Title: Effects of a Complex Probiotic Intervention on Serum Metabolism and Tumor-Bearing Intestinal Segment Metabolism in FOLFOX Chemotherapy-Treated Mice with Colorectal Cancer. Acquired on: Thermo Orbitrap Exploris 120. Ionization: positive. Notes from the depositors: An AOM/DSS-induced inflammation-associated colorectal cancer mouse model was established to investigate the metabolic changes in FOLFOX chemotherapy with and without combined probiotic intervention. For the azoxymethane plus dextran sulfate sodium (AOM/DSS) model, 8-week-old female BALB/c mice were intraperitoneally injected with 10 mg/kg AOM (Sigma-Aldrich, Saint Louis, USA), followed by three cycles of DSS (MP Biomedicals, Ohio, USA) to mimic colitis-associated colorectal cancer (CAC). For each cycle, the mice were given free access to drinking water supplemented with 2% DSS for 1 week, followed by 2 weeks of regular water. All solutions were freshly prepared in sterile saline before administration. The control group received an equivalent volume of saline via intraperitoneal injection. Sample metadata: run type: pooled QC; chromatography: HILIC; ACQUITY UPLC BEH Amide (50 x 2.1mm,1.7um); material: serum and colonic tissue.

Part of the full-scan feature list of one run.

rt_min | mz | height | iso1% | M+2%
0.69 | 274.274 | 1.8e6 | 19 | -
0.69 | 212.118 | 1.8e6 | - | -
0.69 | 802.592 | 1.1e6 | 53 | -
0.69 | 279.083 | 6.3e5 | - | -
0.69 | 99.092 | 6.0e5 | - | -
0.69 | 99.055 | 5.6e5 | - | -
0.69 | 866.626 | 3.8e5 | - | -
0.69 | 242.284 | 3.7e5 | - | -
0.69 | 799.606 | 3.7e5 | - | -
0.69 | 568.340 | 3.4e5 | - | -
0.69 | 689.557 | 3.4e5 | - | -
0.69 | 868.641 | 3.2e5 | - | -
0.69 | 827.563 | 2.2e5 | - | -
0.69 | 200.034 | 1.9e5 | - | -
0.69 | 126.066 | 1.7e5 | - | -
0.70 | 86.096 | 1.0e6 | - | -
0.70 | 83.060 | 7.2e5 | - | -
0.70 | 75.100 | 6.5e5 | - | -
0.70 | 252.126 | 4.9e5 | - | -
0.70 | 172.087 | 4.2e5 | - | -
0.70 | 845.531 | 3.6e5 | - | -
0.70 | 842.625 | 3.4e5 | 75 | -
0.70 | 97.076 | 3.2e5 | - | -
0.70 | 902.577 | 2.5e5 | - | -
0.70 | 865.529 | 2.2e5 | - | -
0.70 | 310.222 | 2.1e5 | - | -
0.70 | 702.215 | 1.9e5 | - | -
0.70 | 847.544 | 1.4e5 | - | -
0.70 | 391.284 | 1.3e5 | - | -
0.71 | 169.076 | 3.2e6 | - | -
0.71 | 173.071 | 2.7e6 | 11 | -
0.71 | 81.045 | 4.8e5 | - | -
0.71 | 804.605 | 4.7e5 | - | -
0.71 | 113.071 | 4.3e5 | - | -
0.71 | 244.263 | 3.8e5 | - | -
0.71 | 318.300 | 3.5e5 | - | -
0.71 | 200.237 | 2.9e5 | - | -
0.71 | 167.082 | 2.5e5 | - | -
0.71 | 205.118 | 2.5e5 | - | -
0.71 | 281.173 | 2.3e5 | - | -
